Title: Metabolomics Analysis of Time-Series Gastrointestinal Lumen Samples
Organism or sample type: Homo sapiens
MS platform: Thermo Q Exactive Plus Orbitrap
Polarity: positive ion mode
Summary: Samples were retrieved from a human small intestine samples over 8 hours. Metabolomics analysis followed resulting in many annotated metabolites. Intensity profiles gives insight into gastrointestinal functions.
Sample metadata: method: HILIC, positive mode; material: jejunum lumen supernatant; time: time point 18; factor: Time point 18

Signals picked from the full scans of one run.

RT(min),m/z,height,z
6.66,252.0346,8.7e5,1
6.66,88.1123,6.8e5,-
6.66,274.0167,5.4e5,-
6.66,101.0793,4.5e5,-
6.67,442.2671,2.1e5,1
6.67,105.0450,2.2e5,-
6.68,77.0387,1.5e6,1
6.68,83.0606,1.2e6,-
6.68,72.0810,3.7e5,-
6.68,142.0041,1.9e5,-
6.69,464.1928,1.1e6,1
6.69,76.0759,1.0e6,-
6.69,114.0916,4.0e5,-
6.70,102.1280,1.1e6,-
6.70,150.1129,6.0e5,-
6.70,214.0304,5.0e5,-
6.70,316.2240,3.2e5,1
6.70,336.1925,1.9e5,-
6.71,122.0967,1.2e6,-
6.71,100.1123,3.0e5,-
6.72,77.0386,1.4e6,-
6.73,102.1280,1.2e6,-
6.73,214.0334,6.1e5,-
6.74,75.1000,5.7e5,-
6.74,114.0917,4.7e5,-
6.74,72.0810,4.6e5,-
6.74,214.1502,5.1e5,-
6.75,118.0656,2.2e6,-
6.75,214.1023,9.8e5,-
6.75,230.1870,7.0e5,-
6.75,88.1123,6.4e5,1
6.75,113.1076,1.7e6,-
6.76,101.0793,4.3e5,-
6.76,214.0712,2.7e5,-
6.76,484.3147,1.9e5,-
6.76,77.0387,1.8e6,-
6.77,141.0007,2.5e6,-
6.77,83.0606,9.3e5,-
6.77,302.2083,5.8e5,1
6.77,324.1904,1.8e5,-
6.78,265.1555,7.0e5,1
6.78,496.3280,6.1e5,1
6.78,329.1506,3.5e5,-
6.78,518.3102,2.1e5,-
6.79,72.0810,4.7e5,1
6.80,118.0866,2.1e6,-
6.80,113.1076,1.8e6,-
6.80,75.1000,7.4e5,-
6.80,115.1233,6.0e5,-
6.80,214.1460,5.6e5,-
6.80,214.0306,4.8e5,-
6.80,450.1772,2.2e5,-
6.81,231.1710,2.1e6,1
6.81,259.1483,7.9e5,-
6.81,88.1123,5.9e5,-
6.81,253.1529,2.9e5,-
6.82,72.0810,5.2e5,-
6.82,146.1656,1.9e5,-
6.82,139.1234,1.7e6,-
6.82,214.0806,1.3e6,-
6.82,115.1233,7.0e5,-
6.82,214.0329,5.8e5,-
6.82,546.8276,4.9e5,2
6.82,117.1389,2.1e5,-
6.82,105.0450,2.1e5,-
6.83,83.0606,7.8e5,-
6.83,368.1616,3.8e5,1
6.84,511.3756,8.1e5,1
6.84,252.0346,1.9e5,-
6.84,383.4007,1.9e5,-
6.84,142.0042,1.8e5,-
6.85,80.9481,5.3e5,-
6.85,116.1073,4.8e5,-
6.85,495.3806,2.6e5,-
6.85,122.0815,2.1e5,-
6.85,82.9451,2.0e5,-
6.85,88.0759,2.4e6,-
6.85,513.3008,2.2e5,-
6.85,129.1025,2.0e5,-
6.86,214.0357,3.8e5,-
6.87,338.3427,1.8e5,-
6.88,295.1661,7.5e5,1
6.89,711.0714,3.5e5,1
6.90,713.0685,4.2e5,1
6.90,709.0747,2.0e5,-
6.90,717.0631,1.9e5,-
6.91,60.0447,4.3e5,-
6.91,116.1072,4.0e5,-
6.94,88.1123,5.8e5,-
6.94,450.1770,4.1e5,1
6.94,359.2298,2.7e5,-
6.94,84.9114,5.4e5,-
6.94,86.9088,1.9e5,-
6.95,77.0388,1.4e6,-
6.95,80.9480,2.7e5,-
6.96,88.0759,2.4e6,-
6.96,511.3755,6.7e5,1
6.96,495.3803,2.9e5,1
6.96,383.4003,1.8e5,-
6.96,228.1967,1.7e5,-
6.96,328.1528,8.0e5,1
6.96,249.0617,4.3e5,-
6.96,382.2013,2.0e5,-
6.97,431.3852,2.7e5,-
6.98,227.0796,1.3e6,1
6.98,417.2380,5.5e5,1
6.98,243.0536,5.3e5,-
6.98,257.1118,3.6e5,-
6.98,409.1879,2.6e5,-
6.98,146.0604,1.8e5,-
6.99,235.1299,1.9e6,1
6.99,196.1218,1.0e6,1
6.99,194.1088,8.5e5,-
6.99,251.1040,8.0e5,1
6.99,128.1309,5.9e5,-
6.99,285.1217,5.1e5,1
6.99,425.2889,4.0e5,-
6.99,234.1234,3.8e5,-
6.99,360.1927,3.2e5,1
6.99,211.1354,2.6e5,-
6.99,424.2819,2.0e5,-
6.99,131.1182,1.7e6,1
6.99,114.0916,7.9e5,-
6.99,88.1123,6.3e5,-
6.99,575.3177,3.0e5,1
6.99,214.1092,2.0e5,-
6.99,214.0677,1.8e5,-
7.00,402.2009,1.8e6,1
7.00,326.2082,1.2e6,1
7.00,103.0544,7.8e5,1
7.00,438.2720,6.3e5,1
7.00,116.1073,6.2e5,-
7.00,418.1747,4.4e5,1
7.00,425.2766,4.3e5,1
7.00,149.0601,2.8e5,-
7.00,781.4121,2.2e5,-
7.01,173.1307,1.9e6,-
7.01,424.2565,5.3e5,1
7.01,553.3356,3.8e5,1
7.01,316.2240,3.4e5,-
7.01,359.2297,2.9e5,-
7.01,109.0921,2.2e5,-
7.01,210.0508,2.0e5,-
7.02,257.0751,9.8e5,1
7.02,332.2188,2.2e5,-
7.02,385.2453,1.9e5,-
7.02,218.1012,1.7e5,-
7.03,115.1233,1.0e6,-
7.03,72.0810,6.6e5,1
7.03,280.1510,6.1e5,-
7.03,273.0491,1.3e6,1
7.03,629.3645,2.0e5,-
7.04,292.1748,3.6e5,2
7.05,114.8930,3.2e5,-
7.06,116.1072,6.8e5,1
7.06,100.1123,5.6e5,-
7.07,113.1076,2.2e6,-
7.07,122.9247,1.5e6,-
7.07,115.1232,1.2e6,-
7.07,280.8192,3.6e5,-
7.07,282.8166,2.1e5,-
7.07,189.0528,2.4e5,-
7.08,118.0865,2.2e6,-
7.09,206.8865,1.2e6,-
7.09,458.7711,7.0e5,-
7.09,460.7690,2.8e5,-
7.09,710.6555,1.8e5,-
7.10,252.0462,1.9e6,1
7.10,542.7327,6.2e5,1
7.10,156.0425,5.3e5,-
7.10,124.9229,5.3e5,-
7.10,374.8095,4.4e5,-
7.10,214.0299,4.2e5,-
7.10,208.8849,2.6e5,-
7.10,626.6939,2.4e5,-
7.10,376.8076,1.9e5,-
7.10,234.1260,1.7e5,-
7.10,628.6923,1.7e5,-
7.11,249.1276,2.3e5,-
7.12,208.0143,9.3e5,-
7.12,767.2565,6.6e5,1
7.12,214.1503,4.2e5,-
7.13,214.0364,2.7e5,-
7.13,106.0865,1.8e5,-
7.14,141.1588,1.3e6,-
7.14,218.0771,8.8e5,-
7.14,71.7025,2.6e5,-
7.14,302.0386,2.4e5,-
7.14,220.0753,1.7e5,-
7.14,75.1000,1.3e6,-
7.14,683.7955,3.3e5,1
7.14,95.1532,3.3e5,-
7.15,304.1952,5.6e5,2
7.15,100.1123,5.4e5,-
7.15,60.0447,4.5e5,-
7.15,74.0941,2.3e5,-
7.16,112.8960,6.2e5,-
7.16,122.0637,1.9e5,-
7.17,88.1123,5.6e5,-
7.17,67.5968,4.3e5,-
7.18,67.4853,1.4e6,-
7.18,115.1233,1.2e6,-
7.18,67.4865,7.4e5,-
7.18,151.8428,5.2e5,-
7.18,151.8468,3.5e5,-
7.18,67.5979,2.1e5,-
7.18,488.3089,2.0e5,-
7.18,667.3210,5.5e5,1
7.19,118.0654,1.9e6,-
7.19,660.8833,4.6e5,2
7.19,669.3969,1.9e5,2
7.20,629.3650,1.7e6,1
7.21,88.0759,2.5e6,-
7.22,385.2456,2.1e5,-
7.24,102.1280,1.6e6,-
7.24,75.0936,2.0e5,-
7.25,88.1123,6.8e5,-
7.27,115.1233,1.5e6,-
7.27,85.0285,8.5e5,-
7.27,128.1459,5.2e5,-
7.28,100.1123,7.1e5,-
7.28,205.1211,4.5e5,-
7.28,206.1362,3.8e5,-
7.28,214.1503,3.7e5,-
7.28,84.0810,2.4e5,-
7.28,102.0917,1.8e5,-
7.29,262.1657,6.8e5,-
7.29,64.1031,1.9e5,-
7.30,96.1592,8.2e5,-
7.30,165.0991,3.0e5,-
7.30,119.0837,1.7e5,-
7.31,75.1002,1.7e6,-
7.31,267.1558,1.4e6,1
7.31,126.1369,1.1e6,-
7.31,185.1964,1.1e6,-
7.31,116.1073,9.4e5,-
7.31,128.1404,5.7e5,-
7.31,149.1251,5.5e5,-
7.31,214.0300,4.1e5,-
7.31,176.1398,2.7e5,-
7.31,66.1157,2.0e5,-
7.31,260.0539,2.3e6,1
7.31,222.0978,9.8e5,1
7.31,143.1546,5.4e5,-
7.31,214.1460,4.9e5,-
7.31,176.0663,3.7e5,-
7.31,74.1079,3.3e5,-
7.31,186.0766,3.0e5,-
7.32,141.1587,1.1e6,-
7.32,204.0873,1.0e6,1
7.32,115.0868,6.8e5,-
7.32,95.1532,4.5e5,-
7.32,465.1701,2.3e5,-
7.33,88.0759,2.3e6,-
7.33,86.0966,2.1e6,1
7.33,186.1291,5.3e5,-
7.34,74.0854,3.2e5,-
7.34,137.0689,2.9e5,-
7.36,611.3492,6.6e5,2
7.36,622.3400,5.5e5,2
7.38,72.0810,7.9e5,-
7.38,143.1547,5.8e5,-
7.38,98.0967,3.6e5,-
7.38,283.1507,2.7e5,-
7.39,237.1241,3.5e5,-
7.40,246.0956,5.9e5,-
7.40,224.1136,4.1e5,-
7.40,281.1504,2.8e5,-
7.40,126.1029,1.9e5,-
7.42,129.1217,2.1e6,1
7.42,141.0007,2.0e6,-
7.42,112.0952,4.8e5,-
7.42,116.1073,1.1e6,-
7.44,70.0653,5.5e5,-
7.44,114.0916,5.2e5,1
7.46,88.1123,6.9e5,-
7.46,383.2298,3.6e5,-
7.47,72.0810,7.7e5,-
7.49,118.0654,1.8e6,-
7.50,100.1123,6.0e5,-
7.50,214.0304,4.1e5,-
7.50,217.1550,3.9e5,-
7.50,226.9518,2.9e5,-
7.51,70.0653,7.1e5,-
7.51,90.9769,4.4e5,-
7.51,80.9481,2.8e5,-
7.52,214.0341,5.3e5,-
7.52,282.1206,2.1e5,-
7.53,150.0587,1.0e6,-
7.53,276.1350,2.3e5,-
7.54,267.1558,1.2e6,1
7.54,222.0979,6.4e5,-
7.54,214.1485,4.7e5,-
7.54,133.0321,2.1e5,-
7.54,186.0766,1.8e5,-
7.55,200.9888,1.7e6,1
7.55,157.1027,4.6e5,-
7.55,378.9882,4.5e5,-
7.55,279.1346,4.1e5,1
7.55,112.1033,2.7e5,-
7.55,556.9881,2.0e5,-
7.55,141.0742,1.9e5,-
7.56,70.0653,9.2e5,-
7.56,141.0823,6.8e5,-
7.56,202.0731,2.6e5,-
7.56,298.1155,2.0e5,-
7.56,268.9766,1.9e5,-
7.57,72.0809,8.3e5,-
7.57,267.1349,1.9e5,-
7.58,237.1241,2.7e5,-
7.60,88.0759,2.2e6,-
7.60,70.0653,1.1e6,-
7.60,72.0810,8.0e5,-
7.61,88.1123,6.5e5,-
7.62,616.3676,1.8e5,1
7.63,255.0983,6.1e5,-
7.63,135.1019,4.9e5,-
7.64,70.0653,1.3e6,-
7.64,214.1459,4.4e5,1
7.64,123.0556,2.1e5,-
7.66,90.9769,5.1e5,-
7.67,223.1085,2.0e5,-
7.68,248.1499,5.8e5,1
7.69,88.1123,7.5e5,-
7.69,337.0213,3.0e5,-
7.70,194.1181,2.0e6,-
7.70,293.0574,1.6e6,1
7.70,117.1389,9.2e5,1
7.70,315.0394,5.3e5,1
7.72,207.0594,3.0e5,-
7.73,118.0654,1.5e6,-
7.73,69.0450,1.9e5,-
7.73,274.1771,1.8e5,-
7.74,115.1233,2.1e6,-
7.74,216.9234,2.4e5,-
7.74,158.0677,3.5e5,-
7.74,214.0711,2.1e5,-
7.75,116.1075,1.4e6,-
7.77,180.0497,1.3e6,-
7.77,90.9769,1.1e6,-
7.77,156.1500,5.3e5,1
7.77,87.0919,3.1e5,-
7.77,118.1229,2.7e5,-
7.77,226.0459,2.2e5,-
7.78,118.0656,1.2e6,-
7.79,214.0354,3.9e5,-
7.80,215.1396,1.2e6,1
7.80,64.0161,8.0e5,-
7.81,182.0818,4.6e5,-
7.81,74.1083,4.1e5,-
7.82,122.1086,1.2e6,-
7.82,74.0943,3.8e5,-
7.82,203.1395,3.7e5,-
7.82,189.1246,3.3e5,-
7.82,214.0296,2.9e5,-
7.82,427.2561,2.0e5,-
7.83,77.1092,8.2e5,-
7.83,233.1502,1.9e5,-
7.83,72.0810,1.2e6,-
7.84,146.1180,1.9e6,-
7.84,116.0709,9.7e5,-
7.85,127.1402,4.7e5,1
7.85,125.1306,2.5e5,-
7.86,64.0161,2.0e6,-
7.86,184.0949,2.0e6,1
7.86,170.1008,1.7e6,1
7.86,218.1521,4.0e5,-
7.86,166.1287,1.9e5,-
7.86,125.0213,1.8e5,-
7.87,362.9273,2.2e6,1
7.87,118.0654,1.9e6,-
7.87,430.9149,1.8e6,-
7.87,566.8903,9.8e5,1
7.87,634.8778,7.5e5,1
7.87,770.8530,6.0e5,-
7.87,167.0788,5.0e5,-
7.87,173.0790,3.3e5,-
7.87,736.8587,2.9e5,-
7.87,668.8712,2.4e5,-
7.87,238.0884,2.2e5,-
7.87,185.1153,2.1e5,-
7.87,70.0654,1.9e6,-
7.87,102.1280,1.8e6,-
7.87,294.9398,1.7e6,1
7.87,702.8653,7.1e5,1
7.87,306.0760,4.5e5,-
7.87,167.1357,2.9e5,-
7.87,255.1012,2.7e5,-
7.87,220.1678,2.4e5,-
7.87,157.0841,1.9e5,-
7.87,252.0825,1.9e5,-
7.87,246.1456,1.8e5,-
7.88,498.9025,1.2e6,1
7.88,804.8458,3.3e5,-
7.88,165.1254,2.8e5,-
7.88,304.0598,1.8e5,-
7.89,214.1476,5.3e5,1
7.89,838.8410,4.6e5,1
7.89,162.1509,1.9e5,-
7.90,872.8332,2.0e5,-
